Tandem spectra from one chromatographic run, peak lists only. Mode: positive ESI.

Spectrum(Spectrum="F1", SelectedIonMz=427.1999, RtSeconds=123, Mz=np.array([124.0751, 125.0033, 145.0416, 226.0968, 239.0833, 284.1412, 285.1458, 320.1407, 383.2088, 427.2008]), rel_int=np.array([11.8, 9.3, 17.6, 16.6, 12.0, 100.0, 11.1, 13.6, 19.4, 53.3]))

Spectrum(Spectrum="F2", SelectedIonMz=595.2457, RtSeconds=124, Mz=np.array([235.0791, 264.1029, 292.0990, 293.1125, 377.1870, 384.4077, 389.4693, 405.1961, 520.2297, 595.2472]), rel_int=np.array([36.8, 9.1, 41.6, 16.1, 18.8, 8.7, 8.7, 17.8, 13.9, 100.0]))

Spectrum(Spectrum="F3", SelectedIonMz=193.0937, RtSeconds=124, Mz=np.array([94.0422, 106.0478, 120.0462, 125.0057, 163.0318, 163.1098, 164.0656, 167.0567, 183.1006, 193.0925]), rel_int=np.array([2.5, 3.2, 4.6, 2.7, 2.7, 3.2, 2.9, 3.0, 3.3, 100.0]))

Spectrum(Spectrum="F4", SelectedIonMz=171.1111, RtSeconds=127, Mz=np.array([126.0900, 127.0930, 154.0845, 171.1111]), rel_int=np.array([100.0, 4.4, 59.1, 11.2]))

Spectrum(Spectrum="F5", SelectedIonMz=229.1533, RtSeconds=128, Mz=np.array([86.0953, 116.0682, 117.0754, 125.0033, 145.9314, 160.9331, 185.0213, 186.0679, 206.0628, 229.1507]), rel_int=np.array([37.6, 100.0, 9.3, 17.4, 10.0, 10.3, 8.7, 12.5, 10.6, 92.3]))

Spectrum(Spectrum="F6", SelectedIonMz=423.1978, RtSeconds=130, Mz=np.array([110.0715, 139.1183, 165.0741, 190.0614, 207.0901, 235.0817, 247.0840, 292.1020, 310.1128, 423.1983]), rel_int=np.array([5.8, 6.5, 5.6, 19.7, 8.0, 49.2, 4.8, 18.0, 4.9, 100.0]))

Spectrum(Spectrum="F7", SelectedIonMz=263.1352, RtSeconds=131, Mz=np.array([261.1291, 263.1352]), rel_int=np.array([100.0, 29.2]))

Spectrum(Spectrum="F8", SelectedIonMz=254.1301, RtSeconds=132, Mz=np.array([87.0426, 89.0585, 103.0374, 121.0834, 131.0687, 133.0841, 147.0635, 177.1135, 207.1214, 239.1478]), rel_int=np.array([13.2, 49.7, 49.5, 26.7, 15.0, 63.2, 11.1, 8.0, 41.8, 100.0]))

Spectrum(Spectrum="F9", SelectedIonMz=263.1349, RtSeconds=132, Mz=np.array([261.1296, 263.1330]), rel_int=np.array([100.0, 24.8]))

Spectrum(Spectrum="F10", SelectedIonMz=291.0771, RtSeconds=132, Mz=np.array([177.0397, 231.0833, 289.0549, 289.0885]), rel_int=np.array([5.2, 9.1, 4.0, 100.0]))

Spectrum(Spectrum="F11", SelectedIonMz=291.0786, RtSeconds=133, Mz=np.array([231.0840, 232.0902, 289.0882]), rel_int=np.array([11.5, 4.2, 100.0]))

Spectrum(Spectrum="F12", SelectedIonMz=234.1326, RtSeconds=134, Mz=np.array([86.0586, 94.0424, 104.0680, 112.0405, 124.0744, 130.0479, 198.1096, 216.1205, 217.1251, 234.1312]), rel_int=np.array([6.3, 3.4, 15.4, 6.8, 5.0, 5.9, 14.5, 37.1, 5.5, 100.0]))

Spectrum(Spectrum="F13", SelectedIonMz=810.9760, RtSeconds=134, Mz=np.array([126.0542, 128.0701, 138.0538, 146.0805, 168.0639, 170.0803, 188.0907, 218.0659, 608.2297, 609.2371]), rel_int=np.array([17.8, 20.3, 22.9, 21.3, 27.3, 92.5, 100.0, 16.5, 38.0, 17.8]))

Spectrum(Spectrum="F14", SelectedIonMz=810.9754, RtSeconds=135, Mz=np.array([128.0680, 138.0524, 168.0633, 170.0788, 188.0891, 189.0899, 204.0853, 403.1347, 608.2269, 609.2230]), rel_int=np.array([24.3, 29.7, 38.5, 39.8, 100.0, 16.3, 17.3, 12.4, 37.5, 29.3]))

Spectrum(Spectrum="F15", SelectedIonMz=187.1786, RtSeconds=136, Mz=np.array([84.9593, 86.0946, 103.1201, 114.0941, 142.0329, 147.9512, 170.0581, 170.1529, 175.0498, 187.1793]), rel_int=np.array([6.0, 10.1, 6.6, 7.3, 5.5, 4.3, 9.1, 16.7, 5.0, 100.0]))

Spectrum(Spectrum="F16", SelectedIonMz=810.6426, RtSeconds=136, Mz=np.array([128.0675, 138.0532, 168.0612, 170.0789, 188.0917, 204.0854, 218.0625, 421.1414, 608.2205, 609.2334]), rel_int=np.array([24.0, 50.4, 23.0, 22.2, 100.0, 17.1, 18.3, 17.3, 32.6, 18.6]))

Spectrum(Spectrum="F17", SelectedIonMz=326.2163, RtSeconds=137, Mz=np.array([116.0671, 120.0761, 170.0596, 182.0795, 183.1022, 209.8900, 237.0761, 264.1307, 324.2228, 326.2171]), rel_int=np.array([16.1, 10.5, 12.7, 37.1, 12.5, 10.2, 10.2, 12.5, 10.5, 100.0]))

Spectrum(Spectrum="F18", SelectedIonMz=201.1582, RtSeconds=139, Mz=np.array([86.0941, 123.0651, 128.1049, 142.1167, 145.1312, 152.0092, 158.9622, 159.1472, 170.8299, 201.1596]), rel_int=np.array([15.4, 8.1, 29.2, 16.6, 49.5, 11.0, 15.1, 28.5, 11.9, 100.0]))

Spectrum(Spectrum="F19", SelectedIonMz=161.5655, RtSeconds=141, Mz=np.array([82.0205, 100.0300, 100.9904, 104.0289, 117.0406, 118.9978, 126.0433, 139.0502, 145.0154, 148.0558]), rel_int=np.array([5.6, 5.9, 19.1, 8.9, 16.5, 8.3, 49.6, 100.0, 16.9, 53.3]))

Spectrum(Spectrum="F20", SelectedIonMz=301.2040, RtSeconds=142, Mz=np.array([89.0585, 133.0844, 161.0637, 177.1107, 283.1740, 284.1772]), rel_int=np.array([22.9, 23.0, 5.5, 11.8, 100.0, 12.7]))

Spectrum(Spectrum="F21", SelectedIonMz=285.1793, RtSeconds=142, Mz=np.array([89.0584, 90.0615, 133.0843, 134.0880, 177.1116, 178.1136, 195.1215, 240.1510, 283.1741, 285.1784]), rel_int=np.array([100.0, 16.0, 62.7, 21.4, 21.9, 10.8, 6.2, 4.1, 37.9, 5.0]))

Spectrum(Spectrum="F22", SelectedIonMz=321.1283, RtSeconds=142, Mz=np.array([261.1292, 319.1354, 321.1324]), rel_int=np.array([7.0, 100.0, 13.5]))

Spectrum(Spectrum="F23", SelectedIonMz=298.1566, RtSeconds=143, Mz=np.array([87.0428, 89.0584, 103.0374, 131.0691, 133.0842, 147.0631, 175.0945, 177.1107, 251.1474, 283.1737]), rel_int=np.array([6.7, 42.0, 32.6, 8.7, 38.7, 5.2, 6.6, 18.8, 8.3, 100.0]))

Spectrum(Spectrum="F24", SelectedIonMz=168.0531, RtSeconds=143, Mz=np.array([84.9611, 99.0030, 100.0269, 117.0401, 126.0440, 138.9941, 139.0509, 146.0390, 148.0565, 168.0530]), rel_int=np.array([2.1, 1.6, 1.8, 2.4, 6.1, 1.9, 11.9, 2.6, 3.6, 100.0]))

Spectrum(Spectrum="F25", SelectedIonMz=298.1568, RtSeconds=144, Mz=np.array([87.0427, 89.0583, 103.0369, 131.0683, 133.0842, 147.0631, 175.0933, 177.1101, 251.1475, 283.1741]), rel_int=np.array([7.4, 44.3, 27.5, 7.7, 34.3, 5.8, 8.2, 24.2, 10.0, 100.0]))

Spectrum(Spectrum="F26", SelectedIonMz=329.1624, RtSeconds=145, Mz=np.array([103.0376, 103.0741, 147.0632, 163.0942, 191.0897, 235.1177, 265.1266, 266.1299, 311.1325, 312.1358]), rel_int=np.array([100.0, 16.9, 22.1, 11.6, 30.6, 9.7, 95.9, 12.3, 67.5, 8.9]))

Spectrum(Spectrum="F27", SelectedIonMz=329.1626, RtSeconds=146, Mz=np.array([103.0377, 103.0725, 147.0636, 163.0945, 191.0891, 207.1263, 235.1161, 265.1261, 266.1299, 311.1310]), rel_int=np.array([90.0, 9.8, 21.0, 18.2, 31.5, 8.3, 17.1, 100.0, 11.2, 56.0]))

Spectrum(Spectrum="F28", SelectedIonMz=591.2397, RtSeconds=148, Mz=np.array([160.0775, 291.1468, 331.1878, 437.2397, 438.2358, 491.1745, 499.1911, 517.1998, 571.2531, 591.2411]), rel_int=np.array([6.7, 6.4, 6.4, 28.6, 6.4, 7.3, 13.4, 8.4, 6.4, 100.0]))

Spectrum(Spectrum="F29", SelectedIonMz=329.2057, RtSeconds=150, Mz=np.array([89.0583, 90.0619, 133.0844, 134.0879, 177.1106, 178.1142, 221.1365, 239.1475, 283.1737, 327.2000]), rel_int=np.array([85.3, 5.5, 97.6, 10.0, 40.9, 5.7, 9.2, 7.6, 9.0, 100.0]))

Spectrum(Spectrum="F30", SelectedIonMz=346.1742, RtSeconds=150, Mz=np.array([89.0584, 133.0842, 134.0877, 177.1107, 183.0767, 221.1372, 327.2001, 328.2034, 329.2049, 344.2264]), rel_int=np.array([41.7, 39.1, 4.3, 17.9, 33.4, 4.1, 100.0, 30.0, 4.6, 5.7]))

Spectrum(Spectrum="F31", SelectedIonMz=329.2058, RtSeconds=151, Mz=np.array([89.0585, 133.0845, 134.0880, 177.1107, 178.1141, 221.1365, 239.1474, 283.1741, 327.2003, 329.2057]), rel_int=np.array([83.3, 84.7, 9.6, 42.1, 6.0, 9.4, 7.8, 8.8, 100.0, 5.4]))

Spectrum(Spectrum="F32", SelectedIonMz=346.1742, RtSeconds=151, Mz=np.array([89.0585, 133.0845, 134.0878, 177.1106, 183.0767, 221.1372, 327.2003, 328.2036, 329.2067, 344.2265]), rel_int=np.array([43.1, 43.4, 4.5, 20.5, 39.8, 5.0, 100.0, 28.0, 4.2, 5.9]))

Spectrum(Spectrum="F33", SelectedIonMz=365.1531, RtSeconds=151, Mz=np.array([305.1566, 363.1609, 365.1541]), rel_int=np.array([8.5, 100.0, 80.2]))

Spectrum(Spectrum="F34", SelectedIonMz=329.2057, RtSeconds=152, Mz=np.array([89.0584, 90.0616, 133.0845, 134.0880, 177.1105, 178.1142, 221.1373, 239.1478, 283.1738, 327.2003]), rel_int=np.array([79.3, 4.7, 81.9, 8.7, 40.3, 5.4, 8.3, 7.3, 8.2, 100.0]))

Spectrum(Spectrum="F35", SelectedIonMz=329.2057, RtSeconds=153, Mz=np.array([89.0584, 90.0622, 133.0844, 134.0881, 177.1104, 178.1141, 221.1369, 239.1473, 283.1740, 327.2002]), rel_int=np.array([95.9, 5.8, 100.0, 9.1, 41.6, 5.0, 8.2, 7.1, 7.3, 89.3]))

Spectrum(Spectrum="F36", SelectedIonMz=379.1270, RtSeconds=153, Mz=np.array([277.0968, 319.1347, 377.1402, 379.1293]), rel_int=np.array([4.7, 15.7, 100.0, 34.6]))

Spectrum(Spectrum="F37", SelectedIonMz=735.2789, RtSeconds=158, Mz=np.array([189.0403, 207.0521, 233.0696, 251.0801, 277.0937, 321.1212, 365.1437, 409.1733, 410.1783, 735.2787]), rel_int=np.array([7.0, 7.0, 12.9, 8.2, 13.6, 5.8, 6.9, 31.0, 6.9, 100.0]))

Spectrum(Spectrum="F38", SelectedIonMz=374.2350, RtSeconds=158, Mz=np.array([89.0584, 90.0617, 133.0844, 134.0878, 135.0893, 177.1106, 178.1142, 222.1402, 328.2036, 372.2299]), rel_int=np.array([97.8, 30.2, 89.7, 45.2, 6.4, 37.4, 29.2, 7.1, 7.6, 100.0]))

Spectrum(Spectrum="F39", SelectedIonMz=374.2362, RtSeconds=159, Mz=np.array([89.0585, 90.0620, 133.0845, 134.0880, 177.1107, 178.1141, 222.1407, 284.1769, 328.2043, 372.2302]), rel_int=np.array([74.5, 22.3, 74.6, 38.7, 33.4, 27.7, 7.1, 5.9, 8.0, 100.0]))

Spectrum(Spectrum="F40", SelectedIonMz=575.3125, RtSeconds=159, Mz=np.array([183.0768, 205.0901, 206.0919, 390.2013, 390.7036]), rel_int=np.array([4.2, 100.0, 4.1, 12.6, 4.9]))

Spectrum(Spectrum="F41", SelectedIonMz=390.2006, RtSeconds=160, Mz=np.array([89.0586, 133.0844, 177.1108, 205.0901, 221.1365, 327.2009, 371.2267, 372.2297, 373.2333, 388.2539]), rel_int=np.array([39.4, 39.2, 20.1, 35.0, 5.4, 4.0, 100.0, 23.8, 4.7, 15.1]))

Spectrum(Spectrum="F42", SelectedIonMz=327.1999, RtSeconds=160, Mz=np.array([87.0439, 89.0580, 133.0853, 134.0885, 143.0910, 177.1101, 182.1006, 221.1378, 283.1719, 327.1988]), rel_int=np.array([5.8, 63.3, 75.3, 12.7, 5.2, 36.0, 4.0, 4.6, 5.1, 100.0]))

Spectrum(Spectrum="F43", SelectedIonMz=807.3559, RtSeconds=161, Mz=np.array([233.0674, 321.1196, 423.1529, 424.1562, 425.1579, 437.1326, 439.1270]), rel_int=np.array([3.5, 3.8, 100.0, 19.6, 4.0, 17.8, 7.3]))

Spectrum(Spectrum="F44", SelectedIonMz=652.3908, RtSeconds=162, Mz=np.array([205.0856, 271.0302, 282.1688, 283.1728, 385.2055]), rel_int=np.array([3.9, 4.0, 100.0, 16.3, 10.6]))

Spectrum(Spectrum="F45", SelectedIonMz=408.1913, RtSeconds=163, Mz=np.array([349.1829, 350.1872, 408.1912]), rel_int=np.array([58.6, 8.4, 100.0]))

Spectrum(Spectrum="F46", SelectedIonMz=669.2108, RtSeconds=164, Mz=np.array([103.0379, 156.0098, 191.0911, 271.0300, 272.0327, 282.1686, 283.1721, 353.1807, 399.1860, 400.1882]), rel_int=np.array([7.4, 40.3, 8.4, 100.0, 7.9, 61.0, 12.1, 11.4, 44.7, 6.8]))

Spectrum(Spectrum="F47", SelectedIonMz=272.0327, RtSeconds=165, Mz=np.array([92.0485, 108.0431, 116.0258, 156.0098, 157.0136, 158.0066, 272.0329]), rel_int=np.array([18.4, 21.3, 4.5, 100.0, 6.3, 5.1, 8.6]))

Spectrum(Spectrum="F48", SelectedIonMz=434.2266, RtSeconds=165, Mz=np.array([89.0584, 133.0844, 177.1104, 221.1371, 227.1027, 371.2268, 415.2523, 416.2560, 417.2591, 432.2791]), rel_int=np.array([36.6, 40.3, 19.9, 6.7, 34.8, 3.8, 100.0, 22.1, 4.3, 30.3]))

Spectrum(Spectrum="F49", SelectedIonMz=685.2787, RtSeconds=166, Mz=np.array([89.0595, 133.0847, 156.0097, 177.1116, 271.0297, 415.2535, 416.2551, 417.2507]), rel_int=np.array([16.8, 23.8, 7.3, 12.0, 5.8, 100.0, 15.6, 3.6]))

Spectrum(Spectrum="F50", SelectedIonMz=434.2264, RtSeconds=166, Mz=np.array([89.0584, 133.0844, 177.1107, 221.1363, 227.1028, 371.2269, 415.2525, 416.2562, 417.2583, 432.2791]), rel_int=np.array([31.6, 39.7, 20.2, 7.7, 37.6, 3.8, 100.0, 24.8, 5.0, 34.2]))

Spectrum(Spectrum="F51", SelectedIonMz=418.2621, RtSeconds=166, Mz=np.array([89.0584, 90.0618, 133.0843, 134.0876, 177.1104, 178.1142, 221.1365, 222.1395, 415.2528, 416.2561]), rel_int=np.array([100.0, 23.8, 95.0, 40.7, 42.6, 27.4, 11.1, 9.7, 10.8, 96.3]))

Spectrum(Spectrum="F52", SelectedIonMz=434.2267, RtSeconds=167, Mz=np.array([89.0584, 133.0843, 177.1108, 221.1367, 227.1029, 371.2268, 415.2530, 416.2565, 417.2579, 432.2793]), rel_int=np.array([31.0, 36.8, 20.3, 6.9, 30.9, 3.8, 100.0, 23.9, 5.5, 32.8]))

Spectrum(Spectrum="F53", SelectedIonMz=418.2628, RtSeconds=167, Mz=np.array([89.0584, 90.0617, 133.0844, 134.0878, 177.1105, 178.1140, 221.1369, 222.1401, 415.2522, 416.2562]), rel_int=np.array([95.9, 23.6, 100.0, 38.4, 42.9, 28.0, 10.0, 9.6, 12.2, 98.9]))

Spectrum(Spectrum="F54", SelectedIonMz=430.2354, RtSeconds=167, Mz=np.array([87.0427, 89.0583, 103.0375, 133.0844, 147.0636, 177.1105, 221.1362, 235.1167, 415.2529, 416.2552]), rel_int=np.array([9.1, 57.2, 35.7, 56.1, 6.7, 29.5, 9.0, 6.3, 100.0, 11.0]))

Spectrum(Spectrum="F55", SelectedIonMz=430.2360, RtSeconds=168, Mz=np.array([89.0584, 103.0375, 133.0845, 147.0639, 177.1106, 191.0899, 221.1371, 235.1163, 415.2531, 416.2561]), rel_int=np.array([57.9, 56.2, 71.1, 12.7, 40.1, 12.3, 13.3, 12.8, 100.0, 12.1]))

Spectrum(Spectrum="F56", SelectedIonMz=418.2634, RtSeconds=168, Mz=np.array([89.0584, 90.0620, 133.0844, 134.0880, 177.1105, 178.1143, 221.1368, 222.1402, 415.2527, 416.2564]), rel_int=np.array([100.0, 22.7, 94.9, 37.3, 40.8, 27.9, 9.7, 8.5, 11.3, 92.0]))

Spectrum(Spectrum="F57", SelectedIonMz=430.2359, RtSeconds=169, Mz=np.array([89.0585, 103.0376, 133.0843, 147.0634, 177.1105, 191.0897, 221.1370, 235.1160, 415.2528, 416.2563]), rel_int=np.array([56.1, 56.0, 73.7, 14.2, 42.0, 13.6, 13.6, 14.8, 100.0, 11.6]))

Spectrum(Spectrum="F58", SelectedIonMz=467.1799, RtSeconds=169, Mz=np.array([233.0688, 277.0925, 349.1818, 407.1882, 465.1935, 467.1805]), rel_int=np.array([3.3, 3.0, 4.2, 16.9, 100.0, 57.5]))

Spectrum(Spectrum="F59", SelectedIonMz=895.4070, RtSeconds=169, Mz=np.array([189.0421, 233.0695, 277.0946, 423.1520, 467.1794, 468.1850, 469.1838, 481.1582, 482.1620, 483.1531]), rel_int=np.array([4.5, 4.6, 6.6, 6.4, 100.0, 20.4, 4.6, 85.5, 15.2, 4.1]))

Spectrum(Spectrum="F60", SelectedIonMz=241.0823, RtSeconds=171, Mz=np.array([144.0699, 146.0429, 148.0562, 153.0750, 161.0638, 168.0534, 183.0774, 189.0466, 190.0674, 241.0819]), rel_int=np.array([10.7, 13.2, 15.1, 9.5, 34.2, 35.1, 17.6, 9.0, 30.5, 100.0]))

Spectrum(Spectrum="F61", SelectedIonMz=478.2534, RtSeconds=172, Mz=np.array([89.0585, 133.0845, 177.1106, 221.1366, 249.1162, 265.1633, 459.2794, 460.2828, 461.2845, 476.3056]), rel_int=np.array([40.3, 44.3, 22.1, 7.7, 35.6, 4.6, 100.0, 22.4, 4.3, 54.2]))

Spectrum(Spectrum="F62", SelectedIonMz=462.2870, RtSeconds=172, Mz=np.array([87.0427, 89.0584, 90.0618, 133.0844, 134.0880, 177.1106, 178.1140, 221.1367, 459.2793, 460.2829]), rel_int=np.array([6.1, 100.0, 8.8, 93.5, 15.2, 46.2, 10.9, 12.4, 40.7, 36.0]))

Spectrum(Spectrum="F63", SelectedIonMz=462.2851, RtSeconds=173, Mz=np.array([89.0585, 90.0619, 133.0846, 134.0878, 177.1108, 178.1140, 221.1370, 265.1634, 459.2797, 460.2832]), rel_int=np.array([100.0, 9.5, 92.6, 16.6, 53.9, 12.1, 16.5, 8.3, 67.2, 47.9]))

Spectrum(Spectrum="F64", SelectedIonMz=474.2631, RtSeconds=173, Mz=np.array([87.0429, 89.0585, 103.0377, 133.0845, 177.1103, 221.1366, 249.1162, 265.1635, 459.2792, 460.2830]), rel_int=np.array([4.4, 41.1, 10.8, 46.3, 22.6, 8.6, 6.8, 4.3, 100.0, 14.5]))

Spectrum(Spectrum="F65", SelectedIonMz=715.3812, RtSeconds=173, Mz=np.array([182.0564, 257.1024, 258.1054, 381.1196, 425.1447, 459.2768, 486.2373, 511.2056, 513.1985, 514.2023]), rel_int=np.array([10.3, 100.0, 15.6, 8.8, 8.8, 27.1, 21.7, 10.1, 34.1, 8.9]))

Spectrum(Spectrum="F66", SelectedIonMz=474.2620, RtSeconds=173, Mz=np.array([89.0585, 103.0375, 133.0845, 147.0635, 177.1109, 191.0898, 221.1368, 235.1161, 459.2797, 460.2841]), rel_int=np.array([48.5, 37.2, 64.5, 9.3, 37.2, 9.7, 13.8, 9.5, 100.0, 14.0]))

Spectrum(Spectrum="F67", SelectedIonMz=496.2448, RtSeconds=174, Mz=np.array([437.2358, 438.2370, 439.2419, 496.2445]), rel_int=np.array([53.2, 9.8, 2.3, 100.0]))

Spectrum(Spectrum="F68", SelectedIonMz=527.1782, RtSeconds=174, Mz=np.array([205.0144, 248.0329, 249.0399, 263.0575, 381.1200, 425.1341, 459.2771, 469.1707, 525.1850, 527.1783]), rel_int=np.array([6.6, 5.6, 12.3, 5.7, 4.1, 3.6, 7.1, 14.0, 5.1, 100.0]))

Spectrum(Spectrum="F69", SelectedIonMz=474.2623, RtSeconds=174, Mz=np.array([89.0584, 103.0376, 133.0844, 147.0635, 177.1106, 191.0897, 221.1367, 235.1160, 459.2793, 460.2835]), rel_int=np.array([57.7, 53.7, 71.9, 12.0, 43.0, 12.9, 15.4, 14.8, 100.0, 14.1]))

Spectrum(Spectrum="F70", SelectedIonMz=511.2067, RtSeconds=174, Mz=np.array([163.0274, 189.0409, 207.0540, 233.0679, 251.0786, 277.0948, 409.1736, 451.2156, 509.2192, 511.2063]), rel_int=np.array([2.7, 5.7, 4.6, 9.6, 6.0, 6.0, 3.6, 8.1, 43.3, 100.0]))

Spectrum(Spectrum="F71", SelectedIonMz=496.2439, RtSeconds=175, Mz=np.array([437.2360, 438.2399, 496.2440]), rel_int=np.array([58.9, 10.9, 100.0]))

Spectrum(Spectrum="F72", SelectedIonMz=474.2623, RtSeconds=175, Mz=np.array([87.0432, 89.0585, 103.0376, 133.0845, 147.0634, 177.1107, 191.0897, 221.1368, 459.2793, 460.2823]), rel_int=np.array([11.2, 60.1, 41.9, 70.2, 9.7, 33.9, 8.9, 11.2, 100.0, 14.1]))

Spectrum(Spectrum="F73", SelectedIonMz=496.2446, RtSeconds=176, Mz=np.array([437.2350, 438.2388, 496.2443]), rel_int=np.array([61.2, 9.7, 100.0]))

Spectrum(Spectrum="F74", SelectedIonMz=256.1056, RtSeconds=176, Mz=np.array([146.0394, 161.0623, 168.0558, 174.0698, 183.0760, 196.0811, 203.0736, 205.0879, 227.1053, 256.1051]), rel_int=np.array([8.3, 11.7, 6.4, 6.0, 12.6, 5.5, 6.4, 18.9, 8.0, 100.0]))

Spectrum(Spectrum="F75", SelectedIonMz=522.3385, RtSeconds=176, Mz=np.array([89.0585, 133.0844, 177.1110, 221.1369, 271.1294, 503.3057, 504.3091, 505.3098, 520.3322, 522.3368]), rel_int=np.array([40.4, 42.3, 21.5, 8.6, 32.8, 100.0, 21.7, 4.5, 90.8, 4.6]))

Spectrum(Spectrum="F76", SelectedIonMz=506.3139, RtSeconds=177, Mz=np.array([87.0427, 89.0584, 133.0844, 134.0878, 177.1105, 178.1141, 221.1369, 265.1631, 503.3061, 504.3093]), rel_int=np.array([7.3, 94.5, 100.0, 11.7, 55.2, 8.8, 17.9, 9.1, 59.3, 33.6]))

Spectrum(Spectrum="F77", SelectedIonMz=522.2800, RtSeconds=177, Mz=np.array([89.0585, 133.0846, 177.1107, 221.1369, 265.1625, 271.1292, 503.3060, 504.3093, 505.3106, 520.3324]), rel_int=np.array([32.3, 38.6, 20.1, 8.5, 5.4, 38.5, 100.0, 22.7, 4.8, 88.7]))

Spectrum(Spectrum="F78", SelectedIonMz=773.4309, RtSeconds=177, Mz=np.array([249.1161, 271.1295, 272.1327, 522.2817, 522.7823]), rel_int=np.array([3.5, 100.0, 7.2, 11.1, 5.3]))

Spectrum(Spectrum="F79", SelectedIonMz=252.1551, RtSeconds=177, Mz=np.array([80.0532, 89.0586, 102.0671, 124.0793, 133.0845, 134.0873, 151.0975, 155.0994, 168.1088, 177.1102]), rel_int=np.array([44.8, 100.0, 29.6, 24.8, 81.6, 7.1, 5.4, 16.6, 5.2, 25.4]))

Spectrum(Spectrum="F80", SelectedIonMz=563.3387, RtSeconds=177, Mz=np.array([89.0583, 133.0845, 177.1105, 221.1388, 265.1638, 503.3058, 504.3095, 505.3090]), rel_int=np.array([23.4, 25.8, 11.8, 4.5, 3.6, 100.0, 21.2, 5.0]))

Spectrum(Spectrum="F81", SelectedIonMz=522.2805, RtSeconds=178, Mz=np.array([89.0585, 133.0845, 177.1108, 221.1373, 265.1633, 271.1294, 503.3059, 504.3093, 505.3108, 520.3326]), rel_int=np.array([35.5, 40.8, 20.3, 7.9, 4.8, 36.7, 100.0, 24.5, 5.2, 94.3]))

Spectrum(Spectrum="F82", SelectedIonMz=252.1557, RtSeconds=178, Mz=np.array([80.0550, 87.0466, 89.0587, 90.0626, 102.0667, 111.0711, 124.0802, 133.0847, 155.0977, 177.1089]), rel_int=np.array([18.1, 8.2, 100.0, 12.1, 34.5, 9.3, 19.5, 71.3, 17.4, 22.0]))

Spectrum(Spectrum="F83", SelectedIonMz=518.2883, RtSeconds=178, Mz=np.array([87.0428, 89.0585, 103.0376, 133.0844, 177.1109, 221.1360, 235.1163, 271.1295, 503.3065, 504.3090]), rel_int=np.array([7.6, 49.6, 26.7, 58.7, 30.1, 10.0, 7.1, 11.1, 100.0, 16.3]))

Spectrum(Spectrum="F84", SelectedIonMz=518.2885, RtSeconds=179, Mz=np.array([89.0584, 103.0375, 133.0844, 177.1108, 191.0896, 221.1367, 235.1163, 503.3063, 504.3101, 518.2884]), rel_int=np.array([55.0, 41.0, 71.0, 40.4, 11.5, 15.8, 12.9, 100.0, 16.8, 10.7]))

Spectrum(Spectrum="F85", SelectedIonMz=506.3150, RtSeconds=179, Mz=np.array([87.0430, 89.0585, 133.0845, 134.0878, 177.1107, 178.1141, 221.1370, 265.1638, 503.3063, 504.3092]), rel_int=np.array([6.8, 90.4, 100.0, 10.2, 54.0, 8.8, 17.0, 8.3, 59.2, 31.8]))

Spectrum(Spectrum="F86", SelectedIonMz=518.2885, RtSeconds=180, Mz=np.array([87.0429, 89.0584, 103.0374, 133.0846, 147.0637, 177.1106, 191.0897, 221.1367, 503.3059, 504.3104]), rel_int=np.array([11.4, 58.3, 36.7, 70.2, 8.9, 36.3, 9.2, 12.8, 100.0, 17.4]))

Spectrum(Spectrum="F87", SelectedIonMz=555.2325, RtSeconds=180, Mz=np.array([437.2331, 495.2403, 496.2430, 553.2465, 555.2355]), rel_int=np.array([4.8, 14.1, 3.2, 100.0, 26.3]))

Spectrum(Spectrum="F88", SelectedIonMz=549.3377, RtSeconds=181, Mz=np.array([87.0427, 89.0584, 133.0844, 134.0877, 177.1106, 221.1368, 265.1629, 309.1891, 503.3055, 547.3326]), rel_int=np.array([8.3, 88.4, 100.0, 6.5, 55.6, 20.4, 12.0, 9.5, 6.4, 86.5]))

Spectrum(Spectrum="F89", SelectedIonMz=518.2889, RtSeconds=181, Mz=np.array([87.0428, 89.0584, 103.0375, 133.0843, 147.0638, 177.1103, 191.0895, 235.1156, 503.3066, 518.2880]), rel_int=np.array([20.1, 80.1, 92.4, 100.0, 19.6, 56.0, 20.7, 20.2, 91.6, 17.4]))

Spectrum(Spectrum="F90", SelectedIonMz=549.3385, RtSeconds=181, Mz=np.array([87.0428, 89.0586, 133.0845, 177.1106, 221.1368, 265.1631, 309.1894, 503.3058, 547.3331, 549.3378]), rel_int=np.array([11.3, 84.1, 100.0, 57.7, 24.0, 14.3, 11.9, 9.4, 100.0, 9.0]))

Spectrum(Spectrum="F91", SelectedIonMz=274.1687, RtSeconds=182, Mz=np.array([80.0534, 89.0584, 102.0668, 111.0721, 124.0796, 133.0848, 146.0926, 155.0983, 177.1107, 221.1368]), rel_int=np.array([25.0, 100.0, 24.6, 7.0, 25.3, 72.9, 8.0, 19.3, 33.0, 5.9]))

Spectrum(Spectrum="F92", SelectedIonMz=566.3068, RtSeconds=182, Mz=np.array([89.0585, 133.0846, 177.1105, 221.1372, 265.1630, 293.1424, 547.3328, 548.3362, 549.3380, 564.3597]), rel_int=np.array([35.5, 34.6, 15.5, 4.6, 3.2, 32.5, 67.9, 17.0, 3.8, 100.0]))

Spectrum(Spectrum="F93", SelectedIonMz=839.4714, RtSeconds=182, Mz=np.array([271.1296, 293.1429, 294.1450, 566.3076, 566.8093, 567.3094]), rel_int=np.array([3.5, 100.0, 6.3, 14.4, 8.4, 3.4]))

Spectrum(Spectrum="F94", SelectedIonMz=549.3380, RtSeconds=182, Mz=np.array([87.0427, 89.0584, 133.0844, 177.1106, 221.1367, 265.1631, 309.1890, 503.3056, 547.3325, 549.3378]), rel_int=np.array([9.3, 82.0, 90.3, 54.7, 22.2, 14.6, 11.4, 8.6, 100.0, 8.7]))

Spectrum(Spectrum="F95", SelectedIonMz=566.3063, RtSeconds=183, Mz=np.array([87.0431, 89.0584, 133.0845, 177.1104, 221.1362, 293.1428, 547.3322, 548.3350, 549.3361, 564.3588]), rel_int=np.array([3.4, 38.6, 39.4, 16.1, 4.7, 24.5, 71.0, 15.7, 4.1, 100.0]))

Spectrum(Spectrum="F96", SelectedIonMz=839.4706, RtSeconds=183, Mz=np.array([271.1287, 293.1425, 294.1461, 566.3065, 566.8092, 567.3099]), rel_int=np.array([4.2, 100.0, 6.9, 13.7, 7.6, 3.4]))

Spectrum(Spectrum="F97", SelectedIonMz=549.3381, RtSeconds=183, Mz=np.array([87.0426, 89.0584, 133.0844, 134.0881, 177.1106, 221.1369, 265.1628, 309.1893, 353.2161, 547.3328]), rel_int=np.array([8.4, 89.3, 100.0, 6.6, 59.0, 20.9, 12.7, 9.5, 6.4, 89.1]))

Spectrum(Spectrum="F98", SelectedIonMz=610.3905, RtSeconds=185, Mz=np.array([89.0585, 133.0845, 177.1108, 221.1356, 315.1556, 315.6567, 591.3588, 592.3618, 608.3853, 610.3904]), rel_int=np.array([28.1, 30.0, 13.2, 3.8, 22.2, 6.6, 47.2, 13.9, 100.0, 6.7]))

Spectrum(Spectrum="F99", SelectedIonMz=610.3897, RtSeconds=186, Mz=np.array([89.0585, 133.0845, 177.1107, 221.1366, 315.1559, 315.6575, 591.3592, 592.3622, 608.3856, 610.3905]), rel_int=np.array([34.7, 35.3, 12.5, 3.5, 25.1, 7.7, 46.0, 13.3, 100.0, 6.7]))

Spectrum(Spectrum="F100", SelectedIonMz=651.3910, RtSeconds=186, Mz=np.array([87.0425, 89.0583, 133.0840, 177.1112, 221.1380, 591.3588, 592.3611, 593.3647]), rel_int=np.array([3.5, 21.5, 25.6, 10.1, 3.5, 100.0, 29.1, 5.7]))

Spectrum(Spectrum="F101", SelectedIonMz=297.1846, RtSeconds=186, Mz=np.array([80.0537, 89.0585, 102.0670, 111.0716, 124.0796, 133.0846, 146.0927, 155.0979, 177.1107, 221.1374]), rel_int=np.array([20.4, 100.0, 25.7, 6.1, 26.6, 92.9, 9.8, 23.6, 33.3, 6.8]))

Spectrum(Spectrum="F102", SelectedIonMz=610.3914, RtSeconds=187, Mz=np.array([89.0585, 133.0846, 177.1106, 221.1364, 315.1557, 315.6583, 591.3586, 592.3620, 608.3857, 610.3901]), rel_int=np.array([28.4, 28.5, 12.2, 4.4, 17.8, 5.9, 46.8, 13.1, 100.0, 5.9]))

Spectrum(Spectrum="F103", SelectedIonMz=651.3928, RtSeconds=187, Mz=np.array([89.0583, 133.0854, 177.1110, 221.1363, 265.1610, 591.3582, 592.3627, 593.3644, 649.3000]), rel_int=np.array([24.9, 24.6, 13.6, 4.2, 3.3, 100.0, 31.4, 6.4, 5.6]))

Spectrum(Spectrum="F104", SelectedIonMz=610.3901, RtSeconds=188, Mz=np.array([89.0585, 133.0846, 177.1105, 221.1373, 315.1554, 591.3585, 592.3618, 608.3855, 610.3916]), rel_int=np.array([25.5, 29.4, 11.7, 3.4, 9.3, 44.0, 12.5, 100.0, 6.4]))

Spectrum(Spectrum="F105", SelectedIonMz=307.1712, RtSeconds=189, Mz=np.array([89.0592, 133.0848, 136.0742, 138.0886, 144.0741, 164.0678, 177.1100, 182.0810, 289.1518, 307.1678]), rel_int=np.array([21.3, 26.1, 36.9, 36.4, 22.7, 100.0, 12.6, 41.1, 25.8, 20.0]))

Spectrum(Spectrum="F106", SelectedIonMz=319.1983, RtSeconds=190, Mz=np.array([80.0536, 87.0428, 89.0584, 102.0663, 124.0794, 133.0846, 146.0930, 155.0977, 177.1110, 221.1368]), rel_int=np.array([17.7, 5.4, 100.0, 24.1, 22.5, 82.2, 8.8, 22.3, 33.4, 6.8]))

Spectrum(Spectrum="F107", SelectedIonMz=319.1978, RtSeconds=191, Mz=np.array([80.0535, 89.0584, 102.0664, 124.0795, 133.0845, 146.0931, 155.0980, 177.1109, 199.1240, 221.1366]), rel_int=np.array([19.6, 100.0, 24.8, 21.9, 84.4, 10.1, 25.1, 35.8, 5.6, 7.5]))

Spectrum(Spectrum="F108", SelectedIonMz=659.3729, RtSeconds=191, Mz=np.array([657.3676, 659.3733]), rel_int=np.array([100.0, 10.1]))

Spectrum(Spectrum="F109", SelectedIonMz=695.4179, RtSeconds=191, Mz=np.array([89.0583, 131.0696, 133.0845, 177.1104, 221.1371, 635.3857, 636.3884, 637.3914]), rel_int=np.array([18.9, 3.3, 25.0, 13.9, 4.8, 100.0, 35.0, 7.1]))

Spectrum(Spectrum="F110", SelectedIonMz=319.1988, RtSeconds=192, Mz=np.array([80.0535, 87.0427, 89.0585, 102.0662, 124.0796, 133.0847, 146.0920, 155.0979, 177.1109, 221.1366]), rel_int=np.array([17.2, 6.5, 100.0, 23.9, 22.6, 82.6, 9.8, 19.9, 35.7, 7.0]))

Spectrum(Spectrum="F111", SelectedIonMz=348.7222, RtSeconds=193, Mz=np.array([80.0536, 89.0584, 102.0665, 133.0842, 144.0759, 155.0981, 166.0886, 177.1103, 221.1372, 340.2083]), rel_int=np.array([10.4, 100.0, 10.6, 81.6, 15.8, 24.5, 15.5, 41.9, 16.9, 10.4]))

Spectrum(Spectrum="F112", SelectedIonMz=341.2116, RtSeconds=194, Mz=np.array([80.0535, 89.0585, 102.0664, 124.0794, 133.0846, 146.0925, 155.0981, 177.1111, 199.1250, 221.1367]), rel_int=np.array([16.1, 100.0, 24.5, 23.3, 94.0, 11.0, 29.7, 41.7, 7.7, 9.7]))

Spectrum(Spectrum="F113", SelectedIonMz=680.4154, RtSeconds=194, Mz=np.array([87.0429, 89.0585, 133.0845, 177.1108, 221.1368, 265.1633, 309.1893, 353.2155, 397.2421, 680.4149]), rel_int=np.array([10.6, 75.0, 100.0, 66.5, 28.2, 18.2, 16.3, 13.4, 9.1, 70.5]))

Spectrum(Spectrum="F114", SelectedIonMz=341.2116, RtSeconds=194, Mz=np.array([80.0536, 89.0585, 102.0666, 124.0798, 133.0847, 146.0926, 155.0979, 177.1109, 199.1246, 221.1372]), rel_int=np.array([17.1, 100.0, 23.9, 20.9, 90.9, 10.4, 25.9, 38.2, 7.0, 8.4]))

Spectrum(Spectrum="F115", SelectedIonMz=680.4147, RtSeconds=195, Mz=np.array([87.0429, 89.0585, 133.0843, 175.0951, 177.1106, 221.1362, 265.1625, 309.1884, 353.2167, 680.4152]), rel_int=np.array([11.3, 82.7, 100.0, 8.0, 54.4, 22.4, 14.7, 11.6, 7.8, 59.3]))

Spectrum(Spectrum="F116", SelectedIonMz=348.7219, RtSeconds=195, Mz=np.array([89.0585, 102.0661, 124.0790, 133.0842, 144.0754, 155.0976, 166.0886, 177.1109, 199.1243, 221.1383]), rel_int=np.array([100.0, 14.2, 12.6, 79.7, 16.2, 28.3, 12.9, 57.5, 12.5, 15.9]))

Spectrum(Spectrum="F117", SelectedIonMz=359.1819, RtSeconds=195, Mz=np.array([89.0583, 133.0843, 144.0754, 166.0888, 177.1096, 188.1023, 210.1153, 337.1693, 351.2006, 359.1822]), rel_int=np.array([19.2, 11.9, 8.8, 10.4, 4.8, 7.3, 5.1, 6.4, 5.9, 100.0]))

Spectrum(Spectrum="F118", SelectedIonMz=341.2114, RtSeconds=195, Mz=np.array([80.0536, 89.0583, 102.0664, 124.0793, 133.0845, 146.0927, 155.0981, 177.1110, 199.1249, 221.1375]), rel_int=np.array([18.7, 100.0, 23.5, 22.9, 95.8, 10.8, 28.7, 41.7, 8.9, 8.2]))

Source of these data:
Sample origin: Homo sapiens
Mass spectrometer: maXis impact HD
Preparation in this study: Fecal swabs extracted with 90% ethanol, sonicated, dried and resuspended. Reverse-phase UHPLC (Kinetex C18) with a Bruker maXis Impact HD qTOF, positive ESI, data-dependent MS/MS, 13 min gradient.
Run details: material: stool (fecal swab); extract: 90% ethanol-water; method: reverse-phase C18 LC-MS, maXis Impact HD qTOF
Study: American Gut Phase 1 - Metabolomics
